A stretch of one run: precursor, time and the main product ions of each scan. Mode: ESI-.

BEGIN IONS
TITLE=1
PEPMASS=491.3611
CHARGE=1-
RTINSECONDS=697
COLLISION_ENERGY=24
92.0725 999
289.0869 714
92.0776 679
466.6571 627
140.1788 552
234.8762 528
52.9986 473
END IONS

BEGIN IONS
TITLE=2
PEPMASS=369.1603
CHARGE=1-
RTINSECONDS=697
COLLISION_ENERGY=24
61.9870 999
311.1701 813
92.0717 625
92.0774 496
181.1789 388
83.0875 332
63.0495 324
69.9276 319
END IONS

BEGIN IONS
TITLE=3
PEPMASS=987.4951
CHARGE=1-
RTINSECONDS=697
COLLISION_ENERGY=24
987.4838 999
887.5650 936
961.5487 389
888.5590 384
419.0502 363
769.3317 358
305.2498 352
150.8098 328
474.7842 328
131.0885 282
77.9662 276
71.0795 243
END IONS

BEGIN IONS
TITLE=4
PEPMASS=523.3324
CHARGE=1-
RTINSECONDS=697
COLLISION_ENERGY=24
391.2346 999
61.9871 945
392.2379 338
144.9949 159
200.1455 150
END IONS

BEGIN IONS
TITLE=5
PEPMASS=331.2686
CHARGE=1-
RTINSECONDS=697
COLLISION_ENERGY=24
331.2681 999
92.0758 632
188.2035 225
200.8567 224
141.0740 200
END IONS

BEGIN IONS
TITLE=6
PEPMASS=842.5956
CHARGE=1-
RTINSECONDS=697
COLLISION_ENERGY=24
61.9870 999
319.2284 308
301.2174 225
217.1527 163
83.0237 157
247.2161 140
353.2523 139
433.0515 136
608.9708 134
END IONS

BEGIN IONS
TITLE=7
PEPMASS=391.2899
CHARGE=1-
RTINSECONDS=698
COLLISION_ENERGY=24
59.0125 999
389.3464 26
61.9868 15
212.1799 12
60.0156 11
END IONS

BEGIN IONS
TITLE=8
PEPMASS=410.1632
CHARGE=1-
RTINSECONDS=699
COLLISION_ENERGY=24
325.1851 999
326.1883 440
61.9870 287
290.0797 147
165.8262 139
83.0489 135
56.9448 119
END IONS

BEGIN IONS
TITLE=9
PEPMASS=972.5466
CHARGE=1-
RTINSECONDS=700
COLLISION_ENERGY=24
887.5669 999
888.5680 538
241.0127 300
305.2504 298
283.2650 213
92.0750 182
419.2585 165
581.3116 152
889.5666 116
582.3069 98
306.2543 87
890.5809 80
78.9579 80
284.2682 78
152.9951 74
494.5424 73
540.7294 58
187.9450 55
END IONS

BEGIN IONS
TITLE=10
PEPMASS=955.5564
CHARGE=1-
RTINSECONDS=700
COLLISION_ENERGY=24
887.5666 999
888.5732 519
241.0119 233
305.2496 200
92.0738 182
283.2632 142
581.3082 118
419.2573 114
871.5817 107
223.0008 88
506.9716 88
152.9952 81
97.9594 79
END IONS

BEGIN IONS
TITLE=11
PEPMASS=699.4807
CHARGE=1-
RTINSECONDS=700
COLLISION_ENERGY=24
61.9870 999
699.4811 726
92.0760 127
506.3221 96
505.3161 73
408.8592 72
436.9614 62
582.6483 54
90.9974 53
268.7193 48
61.9542 47
82.1014 44
END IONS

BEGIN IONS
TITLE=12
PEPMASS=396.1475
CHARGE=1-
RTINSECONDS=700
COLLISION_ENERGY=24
311.1696 999
61.9871 488
312.1737 267
92.0760 210
339.1999 158
59.0125 117
92.0711 104
352.4171 95
150.1891 93
334.3346 90
END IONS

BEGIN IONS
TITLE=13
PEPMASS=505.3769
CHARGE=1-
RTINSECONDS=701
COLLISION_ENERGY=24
59.0125 999
459.3290 129
445.3535 55
460.3272 31
446.3556 23
331.2681 18
60.0157 17
225.2713 15
367.4264 15
239.1175 14
409.7929 13
64.9960 13
END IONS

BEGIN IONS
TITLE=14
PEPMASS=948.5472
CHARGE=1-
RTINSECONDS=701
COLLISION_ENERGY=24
863.5666 999
864.5734 595
241.0123 260
281.2495 226
283.2648 225
581.3092 131
92.0719 124
92.0779 111
419.2574 110
865.5693 107
888.5740 84
858.3314 76
765.1468 72
223.0008 69
581.3934 69
385.2896 67
109.9001 60
136.1247 54
85.8716 54
95.9545 51
END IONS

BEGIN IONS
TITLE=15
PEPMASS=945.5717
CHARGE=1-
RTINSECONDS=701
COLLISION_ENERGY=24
863.5688 999
864.5663 411
241.0125 227
283.2643 194
419.2586 175
281.2505 174
887.5674 161
581.3091 127
152.9946 71
891.4736 65
227.7566 60
264.1790 59
293.7501 56
223.0005 54
134.9843 53
END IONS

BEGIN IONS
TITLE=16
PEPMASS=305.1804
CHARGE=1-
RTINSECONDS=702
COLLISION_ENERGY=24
63.9612 999
63.9639 163
251.1693 154
183.2004 149
83.0943 145
71.0124 139
90.8959 126
END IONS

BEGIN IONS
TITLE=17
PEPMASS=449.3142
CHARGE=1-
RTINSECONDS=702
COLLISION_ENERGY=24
92.0724 999
61.9870 965
254.0435 599
92.0776 527
149.9410 474
172.9332 463
281.1150 446
90.8922 431
130.1527 421
152.9000 420
END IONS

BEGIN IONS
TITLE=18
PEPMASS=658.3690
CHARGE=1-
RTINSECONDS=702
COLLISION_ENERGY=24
61.9870 999
433.9217 57
255.2338 56
319.0580 47
358.3010 45
242.9537 43
54.9645 39
END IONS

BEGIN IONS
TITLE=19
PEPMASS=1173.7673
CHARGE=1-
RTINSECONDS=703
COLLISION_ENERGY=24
1173.7654 999
92.0721 138
92.0768 110
483.9336 94
423.6588 93
397.4217 83
115.0532 76
END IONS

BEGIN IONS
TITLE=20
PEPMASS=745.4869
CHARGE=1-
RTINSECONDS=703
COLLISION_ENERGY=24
699.4835 999
700.4867 632
92.0745 279
61.9870 178
223.1703 156
545.1957 152
605.2082 151
329.4068 138
670.0518 134
678.3033 132
295.2265 130
66.9082 124
END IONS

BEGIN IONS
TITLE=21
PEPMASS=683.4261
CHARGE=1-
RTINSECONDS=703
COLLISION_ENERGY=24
505.3217 999
92.0756 403
506.3203 362
637.4189 258
115.9192 244
66.0917 125
435.8673 122
143.1349 119
114.8618 110
52.8985 104
55.0530 84
END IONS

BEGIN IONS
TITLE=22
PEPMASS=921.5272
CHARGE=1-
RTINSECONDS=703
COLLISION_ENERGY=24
863.5614 999
864.5682 528
92.0750 484
742.6124 307
94.0940 216
689.4097 203
115.9200 200
277.0247 190
END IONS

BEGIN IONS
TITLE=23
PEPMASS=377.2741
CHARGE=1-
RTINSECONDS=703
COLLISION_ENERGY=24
92.0748 999
61.9870 440
282.2083 389
155.2014 381
112.8897 371
367.2799 352
62.9817 328
END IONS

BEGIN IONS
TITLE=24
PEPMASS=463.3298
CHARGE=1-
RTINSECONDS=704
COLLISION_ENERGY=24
59.0126 999
61.9871 253
92.0724 84
92.0774 59
382.8338 45
454.9466 44
365.3812 42
284.6937 42
END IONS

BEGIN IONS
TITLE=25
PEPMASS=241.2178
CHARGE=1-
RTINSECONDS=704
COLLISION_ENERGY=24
241.2177 999
61.9869 150
59.0124 132
92.0760 107
239.2014 71
225.1497 52
181.0189 44
63.8925 37
END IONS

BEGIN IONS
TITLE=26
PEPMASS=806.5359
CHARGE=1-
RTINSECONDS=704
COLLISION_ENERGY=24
627.5181 999
628.5295 667
283.2638 604
759.6202 479
806.5269 460
343.2267 354
301.2176 353
537.7533 342
297.2438 332
462.3016 331
455.7662 301
109.0647 282
END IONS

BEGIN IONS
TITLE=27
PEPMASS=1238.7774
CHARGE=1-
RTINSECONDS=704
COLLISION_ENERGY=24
92.0740 999
985.1046 579
264.0910 512
425.0032 461
260.9169 453
173.9107 431
183.9905 393
93.1265 377
END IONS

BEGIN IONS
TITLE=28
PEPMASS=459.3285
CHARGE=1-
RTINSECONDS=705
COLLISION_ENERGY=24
459.3283 999
51.0374 49
61.9870 31
92.0761 29
135.0891 24
51.0353 22
197.8816 20
END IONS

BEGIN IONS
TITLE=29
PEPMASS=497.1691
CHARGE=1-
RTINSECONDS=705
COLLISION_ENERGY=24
497.1696 999
92.0726 433
171.9833 170
491.7078 138
100.9319 117
108.1281 116
321.1200 116
55.8942 116
98.9235 106
END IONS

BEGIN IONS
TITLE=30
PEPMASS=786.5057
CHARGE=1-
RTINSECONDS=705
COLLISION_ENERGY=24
279.2344 999
327.2343 777
283.2422 331
277.2175 277
92.0742 252
61.9869 251
301.2176 240
251.2021 196
253.2170 178
241.2172 172
249.1875 163
580.4290 156
283.2078 145
55.0419 109
END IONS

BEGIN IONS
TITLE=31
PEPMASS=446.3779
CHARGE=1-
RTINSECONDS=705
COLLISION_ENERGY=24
446.3783 999
269.0349 233
92.0750 222
374.4387 93
401.1299 82
168.9411 75
128.0958 70
65.0938 67
80.0816 67
END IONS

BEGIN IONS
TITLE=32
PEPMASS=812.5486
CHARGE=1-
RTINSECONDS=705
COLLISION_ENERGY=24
277.2180 999
275.2019 898
303.2343 786
253.2186 656
61.9870 568
92.0737 460
59.0124 322
260.7941 285
112.8533 273
144.9472 268
END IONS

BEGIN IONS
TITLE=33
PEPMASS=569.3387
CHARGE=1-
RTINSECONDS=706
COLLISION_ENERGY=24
391.2352 999
392.2366 275
523.3276 251
121.0286 156
293.1327 151
547.9872 135
226.0324 117
253.1458 116
END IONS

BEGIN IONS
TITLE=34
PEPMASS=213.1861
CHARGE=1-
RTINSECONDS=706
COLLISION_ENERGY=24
213.1858 999
61.9869 201
180.0333 178
168.9891 135
180.8587 107
59.0126 99
197.9927 92
167.8721 91
125.1500 65
76.9148 51
END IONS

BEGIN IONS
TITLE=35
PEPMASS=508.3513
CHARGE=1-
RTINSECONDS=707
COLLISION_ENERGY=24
61.9870 999
59.0125 678
92.0734 202
402.4454 57
210.8074 55
142.8820 55
457.4543 54
161.9575 51
END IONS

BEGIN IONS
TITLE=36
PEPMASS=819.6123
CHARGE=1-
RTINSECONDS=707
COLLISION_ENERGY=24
311.2967 999
297.2804 891
627.5229 750
819.6012 460
92.0759 407
628.5189 257
61.9870 248
759.6186 244
298.2841 212
453.8416 149
794.7355 146
461.4613 136
407.4683 134
769.1752 133
332.2412 123
336.1559 120
353.8741 119
277.2171 117
76.9612 115
278.7206 113
65.8916 106
83.0636 102
END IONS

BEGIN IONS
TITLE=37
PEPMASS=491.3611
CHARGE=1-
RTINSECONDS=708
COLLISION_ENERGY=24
92.0754 999
325.1860 492
121.9450 432
208.9890 428
235.7632 405
61.9869 379
139.8880 377
END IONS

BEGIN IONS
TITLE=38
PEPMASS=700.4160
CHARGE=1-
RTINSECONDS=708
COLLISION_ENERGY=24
61.9871 999
92.0740 110
364.0737 42
255.2322 35
302.1040 33
55.0232 32
75.9495 31
85.8722 26
END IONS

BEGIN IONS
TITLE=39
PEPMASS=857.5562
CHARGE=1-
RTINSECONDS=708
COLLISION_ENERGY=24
281.2489 999
775.5541 549
283.2663 405
776.5474 333
92.0760 296
282.2522 219
61.9870 151
152.9953 121
765.9210 104
623.2878 98
444.4925 97
332.1887 85
269.1503 82
105.0148 78
END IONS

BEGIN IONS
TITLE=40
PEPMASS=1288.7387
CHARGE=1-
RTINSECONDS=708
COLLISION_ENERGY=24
1227.7532 999
1226.7485 962
161.0451 783
113.0233 689
1288.7212 563
1225.7332 393
101.0234 359
1228.7435 323
179.0557 217
143.0349 207
92.0741 199
119.0336 193
221.0679 167
139.9888 147
162.9639 144
END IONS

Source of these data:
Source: Homo sapiens
Acquired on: Thermo Q Exactive Orbitrap
Study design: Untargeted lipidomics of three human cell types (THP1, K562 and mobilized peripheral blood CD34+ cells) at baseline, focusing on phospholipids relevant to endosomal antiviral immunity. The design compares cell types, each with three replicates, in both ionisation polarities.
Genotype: IFITM3 overexpression
Strain: THP1
Material: cultured cells
This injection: group: THP1 Oe-IFITM3; chromatography: Reversed phase; ACQUITY UPLC HSS T3 (150 x 2.1mm,1.8um)
Study: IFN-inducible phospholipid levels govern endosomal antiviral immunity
